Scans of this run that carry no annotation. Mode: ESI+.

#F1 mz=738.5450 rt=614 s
738.5521:100.0%
117.0896:6.9%
270.9736:6.8%
145.1214:6.1%
247.0918:5.7%
147.1016:5.5%
133.0875:5.5%
157.0989:5.5%
177.1154:5.4%
367.1628:5.0%
669.5034:5.0%
175.0973:4.9%
251.1918:4.9%
161.1272:4.9%
221.1142:4.7%
184.0760:4.7%
432.2592:4.6%
573.5172:4.6%
383.2370:4.5%
200.9586:4.5%
736.4717:4.5%
309.1696:4.3%
153.0536:4.2%
199.1008:4.2%
89.0632:4.1%
421.0115:4.1%
277.1353:4.1%
203.1606:4.0%
465.1951:3.9%
365.1783:3.9%
235.1473:3.8%
254.1481:3.8%
297.1203:3.8%
128.0337:3.7%
187.1046:3.7%
439.7843:3.7%

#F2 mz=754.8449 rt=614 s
184.0727:100.0%
147.1078:13.3%
159.1413:9.8%
295.1541:9.8%
506.2964:8.9%
115.0813:8.9%
191.1255:8.6%
359.2009:8.5%
337.1230:8.4%
475.2752:8.4%
337.2587:8.3%
117.0952:8.1%
389.3052:7.5%
157.1196:7.4%
147.0919:7.3%
164.9258:7.2%
221.1355:7.2%
213.1082:6.9%
643.4427:6.8%
205.1393:6.6%
297.1257:6.4%
188.1108:6.3%
215.1585:6.2%
270.1513:6.0%
158.0875:5.9%
465.2755:5.9%
222.1586:5.7%
172.1086:5.6%
317.1394:5.6%
184.0382:5.5%
206.9145:5.5%
278.1284:5.5%
752.5230:5.5%
249.1718:5.4%
135.1149:5.4%
635.4036:5.4%

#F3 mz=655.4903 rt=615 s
655.4877:100.0%
124.0509:10.0%
307.1183:9.3%
179.0728:8.9%
307.1537:8.9%
137.0621:8.8%
309.1736:8.7%
159.1152:8.1%
251.1234:8.0%
223.0944:7.5%
181.0872:7.4%
653.4518:7.4%
461.3619:7.3%
175.0325:7.0%
383.1810:6.9%
192.9226:6.5%
176.0707:6.5%
192.1193:6.5%
301.1972:6.3%
653.3467:6.1%
125.0182:6.0%
173.1173:6.0%
341.1475:6.0%
205.2075:5.9%
577.3655:5.9%
192.0315:5.8%
271.1920:5.8%
327.1015:5.8%
435.2069:5.7%
153.0554:5.6%
135.0063:5.6%
213.1630:5.6%
281.1331:5.6%
381.1878:5.6%
495.2795:5.3%
220.1042:5.2%

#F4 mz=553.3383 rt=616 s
550.6290:100.0%
497.2753:84.5%
551.6293:63.0%
142.9397:55.8%
441.2168:20.8%
498.2812:20.8%
442.2157:13.0%
482.2689:7.6%
381.1416:7.5%
298.3523:6.8%
307.1472:5.7%
515.2906:5.3%
181.0843:5.1%
295.1489:5.1%
483.3449:5.1%
238.1082:4.9%
219.1006:4.8%
98.0700:4.6%
499.2726:4.4%
160.9485:4.3%
197.1153:4.3%
499.2392:4.2%
311.1408:4.1%
213.0144:4.0%
334.3421:4.0%
416.3251:4.0%
160.0390:3.9%
263.1313:3.9%
289.1808:3.8%
311.3057:3.8%
386.1685:3.8%
351.1837:3.8%
437.2349:3.8%
90.9792:3.7%
223.0929:3.7%
237.1112:3.6%

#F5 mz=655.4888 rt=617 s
655.4916:100.0%
375.2524:15.6%
319.2238:15.5%
237.1164:13.5%
177.0898:12.2%
653.4840:8.3%
337.2616:7.9%
325.1568:7.6%
445.1778:7.6%
349.1589:7.5%
302.1349:7.2%
277.1480:6.4%
243.0221:6.2%
123.0433:6.1%
327.3274:6.1%
335.2203:5.7%
203.1080:5.6%
309.1285:5.5%
191.1733:5.4%
215.0935:5.4%
137.1370:5.3%
323.2051:5.3%

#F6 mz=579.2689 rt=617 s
164.9218:100.0%
443.3070:42.5%
142.9407:23.6%
251.0436:12.6%
307.1129:12.5%
363.1715:11.6%
105.0000:10.2%
282.2800:9.8%
364.1783:9.1%
179.0657:8.4%
202.9989:7.7%
511.2850:7.4%
223.0952:7.1%
250.8877:6.8%
325.1240:6.3%
420.2319:6.2%
209.0768:5.9%
281.2628:5.8%
309.1387:5.8%
335.1946:5.6%
511.3897:5.5%
281.3064:5.2%
319.2133:5.1%
144.9199:5.0%
277.1181:5.0%
308.1091:5.0%
423.3099:5.0%
212.1441:4.6%
293.1967:4.6%
333.2041:4.6%
167.0694:4.5%
95.0886:4.5%
110.1102:4.5%
298.3373:4.5%

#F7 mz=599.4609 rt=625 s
599.4657:100.0%
135.0051:12.0%
226.9525:8.3%
597.4780:8.0%
95.0919:7.5%
133.0912:7.3%
299.3025:7.0%
123.0399:6.7%
309.1661:6.2%
237.1136:6.0%
325.2095:5.0%
273.0330:5.0%
437.1815:5.0%
165.0864:4.9%
223.1112:4.8%
207.1024:4.8%
236.1400:4.8%
295.1397:4.7%
256.9084:4.6%
409.2168:4.5%
137.1030:4.4%
173.1337:4.4%
227.0049:4.4%
369.2269:4.4%
469.3264:4.3%
426.2350:4.1%
200.9543:4.0%
296.1733:4.0%
158.9676:3.9%

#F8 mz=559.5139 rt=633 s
559.5146:100.0%
261.1534:6.6%
181.0849:6.2%
557.4895:5.0%
219.0190:4.8%
198.0765:4.7%
309.1758:4.6%
333.0637:4.5%
175.0271:4.5%
149.0157:4.3%
405.3243:4.3%
379.2411:4.2%
123.0445:4.1%
490.4007:4.1%
158.1535:4.1%
226.9466:4.0%
91.9843:3.8%
364.1806:3.8%
137.0228:3.7%

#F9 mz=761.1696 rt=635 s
184.0752:100.0%
185.0777:18.2%
759.5679:13.9%
226.9523:10.1%
177.1158:9.3%
758.5751:8.3%
381.7280:8.1%
394.1696:6.9%
717.5367:6.6%
219.1589:6.5%
87.0792:6.2%
117.0970:6.1%
99.0820:5.6%
216.1443:5.5%
299.1523:5.5%
401.7544:5.5%
157.0920:5.2%
565.5658:5.1%
157.1227:4.9%
409.2337:4.9%
175.1349:4.9%
358.1910:4.8%
545.3594:4.7%
601.5644:4.7%
211.0967:4.6%
327.2128:4.6%
353.1534:4.6%
415.3210:4.6%
493.0631:4.6%
94.0404:4.5%
696.7927:4.5%
174.9946:4.4%
272.9619:4.3%
737.4905:4.3%
289.1778:4.2%
133.0933:4.2%

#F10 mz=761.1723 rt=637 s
184.0726:100.0%
758.5678:19.9%
185.0804:17.4%
759.5748:11.9%
133.0860:9.8%
177.1138:8.7%
717.4981:7.5%
117.0976:7.3%
164.9247:6.8%
226.9505:6.2%
197.1131:6.1%
271.1145:6.0%
496.3047:6.0%
313.1616:5.9%
489.4306:5.9%
191.1265:5.8%
493.2976:5.7%
600.5461:5.7%
147.1038:5.6%
457.3313:5.4%
627.4371:5.4%
447.3021:5.2%
699.6116:5.2%
284.8906:5.1%
399.1960:5.1%
697.4113:5.0%
99.0537:4.9%
99.0874:4.9%
235.1280:4.9%
257.1317:4.9%
412.2099:4.8%
373.2628:4.7%
219.1691:4.7%
299.0685:4.7%
327.1805:4.7%
377.2220:4.6%

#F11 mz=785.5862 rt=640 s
184.0747:100.0%
232.9072:13.9%
185.0798:8.2%
785.5980:5.1%
164.9220:4.9%
658.4985:4.4%
146.9780:4.3%
782.5602:4.3%
725.4984:4.2%
657.5004:3.9%
421.2169:3.8%
214.0242:3.4%
175.1440:3.3%
781.5310:3.2%
233.1729:2.9%
185.0480:2.9%
195.0987:2.9%
197.1122:2.9%
210.1200:2.8%
253.1091:2.8%
158.9687:2.7%
471.2607:2.7%
782.6254:2.7%
115.1129:2.6%
226.9556:2.6%
252.1026:2.6%
137.0576:2.4%
296.1848:2.4%
502.2988:2.4%
103.0175:2.3%
726.5089:2.3%
133.0822:2.3%
104.1075:2.3%
181.0482:2.3%
234.9047:2.3%
167.1071:2.2%

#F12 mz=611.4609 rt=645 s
611.4641:100.0%
283.2645:16.7%
200.9556:13.1%
135.0124:8.3%
310.3119:7.3%
138.0646:6.4%
333.2371:6.4%
270.9939:5.9%
181.0871:4.7%
270.9685:4.6%
184.0344:4.5%
210.0801:4.5%
237.1168:4.3%
297.1420:4.3%
245.1068:4.2%
305.1346:4.2%
135.1186:4.2%
265.1088:4.2%
137.0974:4.0%
120.9849:4.0%
381.1555:3.9%
89.0666:3.9%
142.9381:3.9%
311.2910:3.9%
296.1690:3.7%
180.0764:3.7%
193.0878:3.7%
282.2822:3.7%
284.2614:3.7%
139.0774:3.6%
163.0034:3.6%

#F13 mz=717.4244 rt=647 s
497.2756:100.0%
164.9221:44.8%
498.2799:31.0%
232.9070:27.0%
193.1603:15.8%
717.4194:15.0%
181.0837:9.6%
311.1460:9.5%
499.2840:9.1%
223.0925:7.6%
441.2130:7.2%
421.3121:6.9%
179.0692:6.8%
177.1105:6.6%
511.2859:6.1%
165.0580:5.7%
461.1840:5.7%
109.1056:5.5%
215.0618:5.5%
577.5257:5.4%
142.9403:5.3%
584.3819:5.1%
205.1543:5.0%
471.4166:5.0%
221.1580:5.0%
244.9781:4.9%
369.3486:4.9%
137.0587:4.7%
243.1345:4.7%
365.2326:4.7%
442.2260:4.7%
329.1079:4.6%
594.5135:4.6%
615.5993:4.6%
301.0332:4.5%
151.1128:4.5%

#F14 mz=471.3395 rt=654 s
104.9968:100.0%
135.0066:13.4%
119.0090:11.8%
411.3175:9.2%
93.0729:6.8%
181.0766:6.8%
201.1638:6.0%
409.3062:5.7%
289.1446:5.4%
207.0824:5.3%
412.3321:5.3%
317.1961:5.2%
209.0776:5.0%

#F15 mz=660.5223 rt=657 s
660.5258:100.0%
323.2522:49.7%
337.2666:24.4%
658.5071:23.6%
657.5179:17.9%
164.9203:14.8%
324.2575:13.2%
232.9114:12.9%
359.2597:10.9%
499.4133:10.7%
411.0501:10.2%
658.5922:9.6%
595.5087:9.5%
327.1291:9.4%
223.0936:8.4%
179.1540:8.1%
199.1014:7.9%
347.2843:7.9%
433.2391:7.9%
161.0233:7.7%
205.0443:7.7%
519.3275:7.7%

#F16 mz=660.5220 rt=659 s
660.5255:100.0%
657.4944:26.1%
658.5083:22.1%
323.2565:19.6%
337.2719:15.2%
379.2784:14.9%
359.2599:14.5%
324.2537:11.3%
195.0979:10.3%
153.0899:8.8%
251.1281:8.8%
338.2863:8.4%
361.1467:8.2%
437.1690:8.2%
181.0872:8.1%
301.1642:7.7%
321.2455:7.7%
260.9473:7.5%
381.1700:7.3%
507.3011:7.3%
291.1226:7.1%
316.1177:6.8%
455.1362:6.7%
363.1775:6.5%
387.0756:6.5%
381.2385:6.4%
546.4439:6.2%
595.4688:6.2%
570.4689:6.1%
191.1417:6.0%
211.1015:6.0%
121.0624:5.9%
433.2487:5.9%
488.0109:5.9%
549.3146:5.9%

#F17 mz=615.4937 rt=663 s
615.4977:100.0%
181.0853:20.1%
613.4886:19.8%
195.1003:13.3%
349.1690:9.4%
273.1205:8.7%
354.1625:8.4%
162.1053:7.9%
270.9730:7.7%
297.1353:7.7%
339.1252:7.2%
613.3474:7.1%
487.3426:7.0%
122.0719:6.4%
422.2270:6.3%
205.0967:6.0%
339.2882:6.0%
217.1085:5.9%
343.2250:5.9%
611.6411:5.8%
343.1318:5.6%
279.1546:5.5%
218.0704:5.4%
441.2176:5.4%

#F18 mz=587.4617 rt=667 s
587.4577:100.0%
585.4402:10.1%
176.0643:9.9%
315.1858:9.8%
383.0680:7.5%
181.0803:6.9%
319.1450:6.8%
339.1740:6.8%
266.1101:6.5%
171.0814:6.4%
321.2343:6.2%
135.0037:6.1%
137.0503:6.1%
209.0723:6.1%
133.0995:5.9%
189.1624:5.6%
584.3331:5.6%
255.1240:5.4%
461.2342:5.4%
291.2212:5.3%
224.1326:5.1%
521.3874:5.0%
585.3833:5.0%
158.9703:4.9%
453.2453:4.9%
159.0298:4.9%
263.2333:4.9%
585.5750:4.9%
137.0925:4.8%
211.0855:4.8%
247.0163:4.8%
386.0674:4.8%
501.4622:4.8%
193.0791:4.7%

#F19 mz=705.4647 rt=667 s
637.4772:100.0%
638.4813:39.5%
226.9469:15.3%
237.1066:9.3%
193.0795:9.0%
551.3192:8.4%
138.0697:8.1%
233.0481:7.6%
205.1336:7.4%
311.1380:7.2%
641.5285:7.2%
195.1019:6.7%
181.0785:6.3%
205.0377:6.3%
267.1264:6.3%
197.0728:6.2%
391.2483:6.2%
307.1490:6.0%
323.1917:5.9%
635.4762:5.9%
209.1210:5.8%
337.1532:5.8%
663.4449:5.8%
351.1732:5.5%
230.9565:5.4%
231.0620:5.4%
279.1154:5.4%
215.0625:5.3%
313.1569:5.2%
634.4982:5.2%
639.4729:5.2%
300.9798:5.1%
386.0479:5.1%
245.1111:5.0%
437.2233:5.0%
177.1059:4.9%

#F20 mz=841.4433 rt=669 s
226.9510:100.0%
158.9641:66.7%
90.9836:11.2%
162.0518:7.3%
477.2353:7.1%
383.1591:6.5%
781.7059:6.5%
214.1454:6.4%
709.5603:6.3%
173.0773:6.1%
839.4761:6.0%
281.1170:5.9%
661.5115:5.7%
289.1669:5.6%
245.1383:5.5%
838.6031:5.5%
359.1098:5.4%
161.1242:5.3%
177.9923:5.3%

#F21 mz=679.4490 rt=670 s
611.4661:100.0%
612.4647:26.9%
135.0065:11.9%
677.5187:10.6%
237.1086:10.0%
613.4830:9.4%
551.3286:9.3%
614.4891:8.8%
226.9581:7.3%
677.5649:6.9%
677.4142:6.0%
180.1498:5.9%
270.9733:5.8%
359.2672:5.3%
97.0687:5.3%
366.2191:5.3%
440.2008:5.3%
429.1615:5.0%
273.1001:5.0%
293.1897:5.0%
434.2253:4.9%
219.0933:4.8%
405.2149:4.8%
249.1565:4.8%
297.1296:4.5%
609.3994:4.4%
262.2506:4.2%
391.2416:4.2%
235.1044:4.2%
276.1249:4.2%

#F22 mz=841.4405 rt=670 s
226.9529:100.0%
158.9677:70.0%
175.0374:13.4%
237.1128:13.1%
227.9550:10.0%
90.9775:9.2%
252.0321:8.7%
301.0402:8.4%
178.1259:7.3%
783.5472:7.0%
137.1410:6.5%
193.1985:6.5%
199.0945:6.2%
164.0024:6.0%
425.1702:6.0%
553.2432:6.0%
362.9279:5.9%
739.6730:5.9%
275.1089:5.8%
176.0732:5.8%
335.2562:5.8%
389.1171:5.8%
157.1239:5.7%
161.0166:5.6%
324.1459:5.6%
101.0642:5.5%
177.0762:5.5%
209.0848:5.5%
222.8820:5.5%

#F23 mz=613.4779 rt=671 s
613.4832:100.0%
135.0090:5.5%
611.4644:3.7%
123.0398:3.2%
137.0604:2.9%
237.1086:2.9%
283.2717:2.7%
209.1170:2.6%
295.1567:2.6%
334.2543:2.2%
367.1897:2.1%
439.2095:2.0%
180.0837:1.9%
156.1113:1.9%
305.1591:1.9%
431.3617:1.8%
96.0944:1.8%
325.2058:1.8%
175.0396:1.7%
245.0746:1.7%
267.1274:1.7%
135.1214:1.7%
139.0758:1.7%
204.0694:1.7%
351.1768:1.6%
309.1707:1.6%
190.0560:1.6%
191.1037:1.5%
107.0875:1.5%
221.1107:1.5%
311.2494:1.5%

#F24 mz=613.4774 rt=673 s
613.4773:100.0%
611.4618:2.1%
323.1404:1.4%
270.9785:1.2%
255.2347:0.9%
121.1026:0.9%
309.1256:0.9%
311.1480:0.9%
610.4437:0.9%
335.2582:0.9%
135.0052:0.8%
265.1061:0.8%
109.1070:0.7%
134.1007:0.7%
197.0838:0.7%
235.0849:0.7%
370.1929:0.7%
221.1097:0.7%
253.1373:0.7%
409.2210:0.7%
101.0783:0.6%
365.2620:0.6%
341.1538:0.6%
369.1920:0.6%
85.1047:0.6%
611.3372:0.6%
237.0570:0.6%
119.0845:0.5%
124.1216:0.5%
183.0709:0.5%
353.1645:0.5%
610.5631:0.5%
193.0935:0.5%
195.0978:0.5%
311.1876:0.5%
226.9463:0.5%

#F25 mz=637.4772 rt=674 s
637.4760:100.0%
357.2386:10.1%
337.2630:7.6%
283.2719:7.3%
251.1270:7.0%
301.2153:6.7%
335.2558:6.6%
295.1200:5.3%
634.4989:5.3%
203.0867:5.2%
277.1547:5.1%
111.0823:4.5%
351.1390:4.5%
195.1067:4.4%
181.0907:4.4%
201.0522:4.4%
238.0881:4.4%
89.0652:4.2%
137.0572:4.2%
285.1385:4.2%
307.2611:4.2%
164.0861:4.1%
309.1361:4.1%
358.2552:4.1%
179.0689:4.0%
91.0668:3.9%
225.1091:3.9%
95.0868:3.7%

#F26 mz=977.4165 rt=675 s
226.9525:100.0%
362.9238:23.4%
227.9518:11.1%
158.9643:9.0%
123.0470:7.2%
383.2035:6.9%
360.9591:4.6%
296.9919:4.3%
450.2380:4.2%
469.2931:4.1%
176.0988:3.8%
432.2771:3.7%
101.0685:3.7%
465.2608:3.6%
427.1900:3.6%
441.2915:3.6%
161.0946:3.5%
543.2523:3.5%

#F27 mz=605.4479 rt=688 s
605.4549:100.0%
325.2139:10.0%
195.0629:6.2%
603.3682:5.9%
351.1767:5.1%
179.0759:4.4%
326.2169:4.1%
178.0781:3.9%
195.1027:3.9%
232.0098:3.7%
289.1275:3.5%
269.1267:3.4%
217.0952:3.3%
602.5016:3.3%
307.2099:3.3%
310.1379:3.1%

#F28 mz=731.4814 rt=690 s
663.4938:100.0%
664.5032:53.2%
665.5062:16.3%
383.2552:7.7%
661.5399:6.0%
197.0801:5.8%
729.6356:5.8%
307.1662:5.7%
232.9060:5.7%
193.0868:4.9%
728.5656:4.7%
411.1942:4.6%
184.0750:4.4%
181.0884:4.3%
359.2586:4.3%
370.1794:4.3%
666.5120:4.3%
339.1787:4.2%
311.1543:4.1%
415.2432:4.0%
121.0608:3.9%
369.1784:3.8%
662.5304:3.8%
270.1382:3.8%
178.1193:3.7%
338.2812:3.7%
110.1050:3.5%
693.4511:3.5%
723.4846:3.5%
177.0875:3.5%
526.2943:3.5%
663.0961:3.4%
522.3342:3.4%
187.0319:3.3%
411.2364:3.3%
457.2655:3.3%

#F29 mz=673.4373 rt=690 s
605.4461:100.0%
606.4583:38.1%
123.0466:10.6%
607.4570:10.6%
606.4156:9.5%
253.1405:8.8%
193.0871:8.1%
460.2849:7.7%
339.0837:7.6%
391.2404:7.3%
179.1061:6.9%
671.5352:6.8%
200.9589:6.4%
201.0544:6.4%
319.1173:6.4%
102.0949:6.2%
125.0249:6.2%
431.2579:6.1%
529.3124:5.9%
265.1362:5.7%
605.3691:5.7%
151.0768:5.4%
263.2309:5.3%
279.1663:5.3%
237.1191:5.2%

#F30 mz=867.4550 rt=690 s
226.9528:100.0%
158.9668:55.8%
90.9812:20.2%
141.0947:9.7%
195.0991:9.7%
251.1265:7.5%
179.0664:7.3%
228.9587:7.3%
259.0880:6.1%
264.1415:6.1%
435.2401:5.8%
665.5406:5.7%
506.2883:5.6%
162.0514:5.5%
664.4367:5.1%
338.1683:5.0%
663.5035:5.0%
488.9753:4.9%
89.0660:4.8%
804.5381:4.8%

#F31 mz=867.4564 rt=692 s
226.9518:100.0%
158.9674:61.2%
745.5408:6.8%
235.1388:6.2%
313.1901:5.9%
805.5753:5.5%
663.5115:5.3%
306.0325:5.2%
183.1226:5.1%
664.4502:5.0%
666.5430:4.9%
342.0343:4.8%
226.8450:4.7%
137.0629:4.7%
453.2156:4.7%
605.4536:4.6%

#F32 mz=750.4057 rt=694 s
613.4777:100.0%
709.3865:55.4%
711.3882:33.5%
614.4847:27.5%
710.3816:21.9%
615.4670:10.8%
223.0971:7.5%
712.3686:7.3%
612.9099:6.9%
156.0490:6.5%
229.1786:5.7%
309.1602:5.4%
411.1938:5.4%
405.1844:5.3%
307.1826:5.2%
503.3163:5.2%
355.1672:5.1%
420.3665:5.1%
461.3300:5.0%
271.9827:4.8%
361.1668:4.8%
162.0275:4.7%
329.0961:4.7%
209.0740:4.6%
123.0421:4.5%
481.2876:4.5%

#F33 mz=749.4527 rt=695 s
613.4752:100.0%
709.3735:46.0%
614.4788:44.5%
710.3773:21.7%
615.4866:20.5%
711.3792:17.1%
270.9838:7.7%
291.1183:6.2%
405.1772:6.0%
162.9979:5.6%
560.4142:5.4%
406.9473:5.3%
158.9700:4.9%
712.3630:4.7%
175.0351:4.7%
462.2834:4.6%
146.1097:4.4%
139.0377:4.2%
125.0608:4.1%
193.0792:4.0%
125.0995:4.0%
443.2267:4.0%
295.1391:3.9%
415.2511:3.8%
223.1439:3.8%
613.3947:3.8%
266.1009:3.7%
95.0876:3.7%
269.1299:3.7%
323.1348:3.7%
427.1909:3.7%

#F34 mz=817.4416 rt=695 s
226.9494:100.0%
158.9657:94.3%
90.9834:19.3%
605.4515:7.9%
184.0688:7.7%
227.9543:7.6%
321.1390:7.5%
729.6395:6.8%
228.9694:6.3%
244.1718:6.3%
195.1009:6.2%
164.0097:6.0%
189.0439:6.0%
566.3859:6.0%
425.2107:5.8%
163.0014:5.7%
519.3564:5.7%
649.3876:5.5%

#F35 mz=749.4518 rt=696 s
613.4786:100.0%
614.4835:56.4%
709.3839:37.2%
710.3874:21.7%
711.3842:18.7%
158.9690:5.8%
615.4886:5.2%
163.0778:5.1%
747.4865:4.6%
135.0071:4.3%
270.9782:4.3%
380.2034:4.2%
226.9495:4.0%
615.5347:3.9%
237.1056:3.8%
321.1552:3.8%
393.2171:3.7%
209.0802:3.6%
161.0264:3.5%
289.1048:3.4%
261.1504:3.2%
293.1644:3.2%
421.2069:3.2%
369.1820:3.2%
618.4771:3.2%
273.1797:3.1%
260.1254:3.0%
423.1648:3.0%
240.0201:2.9%
371.2307:2.9%
358.1710:2.8%

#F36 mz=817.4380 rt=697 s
158.9646:100.0%
226.9507:76.9%
90.9818:14.2%
227.9582:8.5%
175.0443:7.8%
385.2357:7.2%
814.6553:7.2%
145.1263:6.6%
193.0918:6.5%
359.1653:6.4%
129.0929:6.3%
164.0763:6.2%
203.0203:6.2%
459.2767:6.1%
132.9909:6.0%
159.9684:6.0%
567.0870:6.0%
287.1211:6.0%
813.6475:6.0%
236.9364:5.4%
90.0677:5.3%
318.9364:5.3%
395.1528:5.3%

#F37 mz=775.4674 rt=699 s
639.4966:100.0%
640.5013:50.2%
641.5077:13.6%
197.0784:6.7%
639.3521:4.1%
639.4174:3.8%
90.9890:3.7%
207.1396:3.7%
425.1150:3.5%
226.1491:3.3%
191.1264:3.2%
773.5339:3.1%
298.0211:3.0%
726.4301:3.0%
773.6389:2.9%
149.1419:2.9%
459.3377:2.9%
501.2881:2.9%
158.9678:2.8%
164.0104:2.8%

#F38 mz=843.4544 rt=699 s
226.9521:100.0%
158.9669:63.4%
193.0902:11.1%
159.9667:10.5%
90.9828:9.6%
175.0333:9.2%
639.5005:7.9%
177.1080:7.2%
299.1078:7.0%
225.0745:6.7%
123.0438:6.4%
291.1959:6.4%
309.1652:6.3%
640.4892:6.3%
138.1082:6.2%
237.1122:6.2%
841.4407:6.2%
419.1385:6.1%
193.1237:5.9%
626.3688:5.7%
153.0547:5.3%

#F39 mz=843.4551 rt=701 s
226.9525:100.0%
158.9674:90.4%
90.9807:15.8%
639.4931:7.9%
311.1509:6.5%
162.0537:6.2%
441.1831:5.9%
235.0990:5.7%
491.3691:5.3%
253.1076:5.2%
163.0006:5.1%
177.1112:5.0%
465.2430:4.6%

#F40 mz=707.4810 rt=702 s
639.4942:100.0%
640.5005:35.0%
641.4976:10.1%
325.2083:3.3%
90.9802:2.1%
237.1064:2.1%
184.0708:1.9%
125.0294:1.9%
181.0861:1.6%
389.2542:1.5%
409.2212:1.5%
323.1460:1.4%
101.0753:1.4%
642.5035:1.3%
99.0871:1.3%
194.0530:1.2%
379.1800:1.2%
263.1583:1.1%
363.0451:1.1%
705.5091:1.1%
320.1592:1.1%
704.5969:1.1%
163.0742:1.1%
508.3449:1.1%
181.1217:1.0%
200.1326:1.0%
440.2110:1.0%

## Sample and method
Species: Mus musculus
Instrument: maXis 4G
Sample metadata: material: colon; extract: methanol-water (7:3); treatment: taurocholic acid gavage
Data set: Bile acids gavage experiment
